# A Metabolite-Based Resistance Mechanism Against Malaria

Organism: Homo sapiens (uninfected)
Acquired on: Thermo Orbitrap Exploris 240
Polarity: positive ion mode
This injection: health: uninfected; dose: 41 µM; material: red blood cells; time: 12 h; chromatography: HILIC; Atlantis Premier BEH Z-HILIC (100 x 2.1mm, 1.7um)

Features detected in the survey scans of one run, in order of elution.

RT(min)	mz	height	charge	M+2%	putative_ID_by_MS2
0.76	558.4019	1.1e6	2	-
0.76	549.4147	1.1e6	2	-
0.76	688.5190	1.0e6	-	-
0.76	531.3857	9.7e5	-	-
0.76	443.3332	9.7e5	-	-
0.76	487.3595	9.4e5	1	-
0.76	494.4407	7.7e5	-	-
0.76	547.3599	7.6e5	-	-
0.76	503.3338	7.5e5	-	-
0.78	432.2373	3.9e7	1	4
0.78	415.2108	2.4e7	1	3
0.78	294.2270	2.1e6	1	-
0.78	453.1666	1.7e6	1	-
0.78	473.2638	1.7e6	1	-
0.78	437.1926	1.1e6	-	-
0.78	459.2481	1.1e6	1	-
0.78	458.2336	8.4e5	1	-
0.80	460.2686	3.0e7	1	4
0.80	277.2005	1.1e6	-	-	C14H29O5+
0.80	486.2647	9.5e5	1	-
0.80	171.1377	8.9e5	-	-
0.80	442.3367	7.5e5	-	-
0.81	347.1595	1.7e6	1	-
0.81	361.1752	1.2e6	1	-
0.83	98.0962	5.1e6	1	-	C6H12N+
0.83	166.0859	3.0e6	1	-	C9H12NO2+
0.83	228.1954	2.4e6	1	-	C13H26NO2+
0.83	384.2950	1.4e6	-	-
0.84	309.2266	2.6e6	1	-	C15H33O6+
0.84	326.2531	9.6e5	-	-
0.86	212.0914	1.2e6	-	-	C10H14NO4+
0.86	244.1903	7.4e5	-	-	C13H26NO3+
0.87	251.1849	6.8e6	1	-
0.87	488.3243	1.1e6	1	-	C22H50NO8S+
0.87	532.3504	8.5e5	1	-
0.87	444.2982	6.9e5	1	-
0.89	426.3571	2.0e7	1	4	C25H48NO4+
0.89	315.1334	6.1e6	1	-	C17H19N2O4+
0.89	428.3725	5.2e6	1	4
0.89	256.1176	1.4e6	-	-	C12H18NO5+
0.89	460.2929	1.4e6	1	-
0.89	416.2670	1.1e6	1	-
0.89	504.3191	1.0e6	1	-
0.90	400.3414	2.7e7	1	3	C23H46NO4+
0.90	424.3415	4.9e6	1	-	C25H46NO4+
0.90	333.1439	2.5e6	1	-	C17H21N2O5+
0.90	361.1388	2.3e6	1	-	C18H21N2O6+
0.90	301.1178	2.0e6	1	-	C16H17N2O4+
0.90	398.3258	1.9e6	1	9	C23H44NO4+
0.90	414.3571	1.8e6	1	-	CAR 17:0, C24H47NO4 [M+H]+
0.90	258.2787	1.3e6	1	-
0.90	237.1692	1.1e6	-	-
0.92	372.3102	3.0e6	1	-
0.92	386.3259	1.8e6	1	-	CAR 15:0, C22H43NO4 [M+H]+
0.92	406.3519	1.6e6	1	-
0.92	314.2168	7.8e5	-	-	C13H32NO7+
0.93	318.2997	2.1e7	1	-
0.93	362.3259	7.0e6	1	-
0.93	615.1785	2.6e6	1	-
0.93	520.3314	1.9e6	-	-
0.93	564.3579	1.5e6	-	-	C24H50O13 [M+NH4]+
0.93	272.2580	1.5e6	-	-
0.93	209.1380	1.0e6	-	-
0.93	608.3839	1.0e6	-	-	C26H54O14 [M+NH4]+
0.93	172.2057	9.2e5	-	-	C11H26N+
0.93	370.2945	8.5e5	-	-	CAR 14:1, C21H39NO4 [M+H]+
0.93	462.2899	7.7e5	-	-
0.95	496.3390	2.9e7	1	4	LPC 16:0, C24H50NO7P [M+H]+
0.95	274.2737	2.3e7	1	-	C16H36NO2+
0.95	195.1223	2.3e7	-	-
0.95	239.1486	1.6e7	1	-	C10H23O6+
0.95	300.2011	1.2e7	-	-	C12H26O7 [M+NH4]+
0.95	524.3702	1.0e7	1	-	LPC 18:0, C26H54NO7P [M+H]+
0.95	344.2273	7.6e6	1	-	C14H30O8 [M+NH4]+
0.95	256.1751	6.0e6	-	-
0.95	522.3545	5.4e6	1	-
0.95	388.2535	5.4e6	-	-
0.95	529.3984	4.7e6	1	-
0.95	432.2796	4.5e6	-	-	C18H42NO10+
0.95	283.1747	4.0e6	-	-
0.95	476.3057	3.4e6	-	-
0.95	114.0911	2.7e6	-	-
0.95	466.3284	2.0e6	-	-	C23H49NO6P+
0.95	230.2474	1.7e6	1	-
0.95	480.3440	1.6e6	-	-	C24H51NO6P+
0.95	510.3544	1.5e6	-	-
0.95	246.2424	1.3e6	-	-
0.95	482.3597	1.2e6	-	-
0.95	330.2117	1.2e6	-	-
0.95	284.2063	1.1e6	-	-
0.95	319.1283	1.1e6	-	-
0.95	418.2639	8.2e5	-	-
0.95	282.1906	8.0e5	-	-
0.95	518.3210	7.7e5	-	-
0.95	316.2113	6.9e5	-	-
0.96	184.9852	9.5e5	-	-
0.98	111.0915	1.1e6	-	-	C6H11N2+
1.06	217.1044	1.8e6	1	-
1.07	240.1802	2.9e6	1	-
1.07	79.0210	2.1e6	-	-
1.07	182.0809	8.4e5	1	-	C9H12NO3+
1.10	74.0963	4.5e6	-	-
1.12	79.0210	8.2e6	-	-
1.17	79.0211	1.1e7	-	-
1.21	79.0210	1.7e7	-	-
1.21	111.0915	1.1e6	-	-	C6H11N2+
1.24	79.0211	2.2e7	-	-
1.26	79.0211	2.6e7	1	-
1.27	79.0210	2.6e7	1	-
1.29	79.0211	2.8e7	1	-
1.32	79.0210	3.0e7	1	-
1.32	74.0963	5.3e6	-	-
1.37	332.3307	4.0e6	1	4	C23H42N [M]+
1.37	304.2995	1.8e6	1	3	C21H38N [M]+
1.38	300.2012	8.0e5	1	-
1.40	400.3416	7.5e6	1	3	C23H46NO4+
1.40	426.3572	3.2e6	1	4	C25H48NO4+
1.40	130.1588	2.1e6	1	-
1.40	258.0968	2.1e6	-	-	C11H16NO6+
1.40	372.3103	1.1e6	-	-
1.40	424.3416	9.7e5	1	-	C25H46NO4+
1.40	361.1389	7.0e5	1	-
1.41	239.1486	2.4e6	1	-
1.41	256.1751	9.4e5	1	-
1.41	274.2737	8.6e5	1	-
1.41	284.2063	8.5e5	1	-
1.43	79.0210	4.4e7	-	-
1.44	195.1224	8.4e6	1	1
1.44	240.1802	3.8e6	1	-
1.51	707.2387	9.4e5	1	13
1.52	616.1756	4.3e7	1	8
1.52	614.1803	2.7e6	1	-
1.52	657.2023	9.5e5	1	-
1.52	68.5759	6.9e5	-	-
1.54	79.0210	9.3e7	1	5
1.54	361.1388	6.3e6	1	-	C18H21N2O6+
1.54	123.0550	2.3e6	-	-	C6H7N2O+
1.54	151.0962	1.2e6	-	-
1.54	347.1233	1.1e6	-	-	C17H19N2O6+
1.55	79.0210	3.1e8	1	1
1.55	694.1894	1.2e7	1	7
1.55	496.3390	7.8e6	1	4	LPC 16:0, C24H50NO7P [M+H]+
1.55	80.0243	6.3e6	1	4
1.55	524.3703	2.7e6	1	4	LPC 18:0, C26H54NO7P [M+H]+
1.55	80.0204	2.5e6	1	10
1.55	68.4644	1.8e6	-	-
1.55	319.1283	1.7e6	-	-	C16H19N2O5+
1.55	201.1383	1.3e6	-	-	C13H17N2+
1.55	529.3985	1.3e6	1	-
1.55	522.3545	1.2e6	1	4	LPC 18:1, C26H52NO7P [M+H]+
1.55	301.1178	9.3e5	-	-	C16H17N2O4+
1.55	63.9976	8.5e5	-	-
1.55	260.1853	8.2e5	1	-
1.55	61.0105	7.9e5	-	-
1.57	79.0210	1.1e8	1	4
1.57	60.0443	1.0e6	-	-
1.58	79.0211	7.6e7	1	-
1.58	684.1631	7.8e5	1	11
1.66	139.0500	8.9e5	1	-	C6H7N2O2+
1.68	80.0244	6.8e5	-	-
1.71	220.1177	1.2e6	1	-	pantothenic acid, C9H17NO5 [M+H]+
1.74	74.0963	1.5e6	-	-
1.75	150.0547	1.5e6	-	-	C8H8NO2+
1.80	79.0211	1.5e7	-	-
1.83	74.0963	1.7e6	-	-
1.85	168.0653	9.4e6	1	1	C8H10NO3+
1.86	150.0547	2.2e6	1	-	C8H8NO2+
1.89	246.1697	1.6e6	1	-
1.97	258.1697	7.8e5	1	-	C13H24NO4+
2.09	302.1958	1.4e6	1	-
2.23	79.0211	4.2e6	-	-
2.25	232.1540	1.4e6	-	-	CAR 4:0, C11H21NO4 [M+H]+
2.26	170.0810	4.2e6	1	1	C8H12NO3+
2.35	79.0211	3.7e6	-	-
2.35	232.1540	2.1e6	1	1	CAR 4:0, C11H21NO4 [M+H]+
2.37	74.0963	2.9e6	-	-
2.40	79.0210	3.2e6	-	-
2.40	60.0443	7.9e5	-	-
2.42	118.1225	1.2e6	-	-	N,N-Diethylethanolamine, C6H15NO [M+H]+
2.43	137.0456	3.3e6	-	-
2.45	74.0963	2.9e6	1	-
2.49	137.0456	1.8e7	-	-
2.57	118.1224	3.4e6	1	-	N,N-Diethylethanolamine, C6H15NO [M+H]+
2.57	295.0657	1.6e6	-	-
2.59	159.0275	3.8e6	1	-
2.59	60.0443	8.4e5	-	-
2.60	182.1033	1.1e6	1	-
2.60	181.0829	8.5e5	1	-
2.62	175.0014	3.9e6	-	-
2.62	273.0839	2.5e6	1	-
2.62	74.0963	1.8e6	-	-
2.62	138.0425	6.9e5	1	-
2.63	137.0456	4.7e7	1	-
2.63	118.1224	3.3e6	-	-	N,N-Diethylethanolamine, C6H15NO [M+H]+
2.65	355.0629	7.1e5	1	4
2.66	74.0963	1.8e6	-	-
2.68	134.1174	2.2e6	1	-	C6H16NO2+
2.75	60.0443	9.0e5	-	-
2.86	61.0395	7.6e5	1	-
2.91	79.0211	1.7e6	-	-
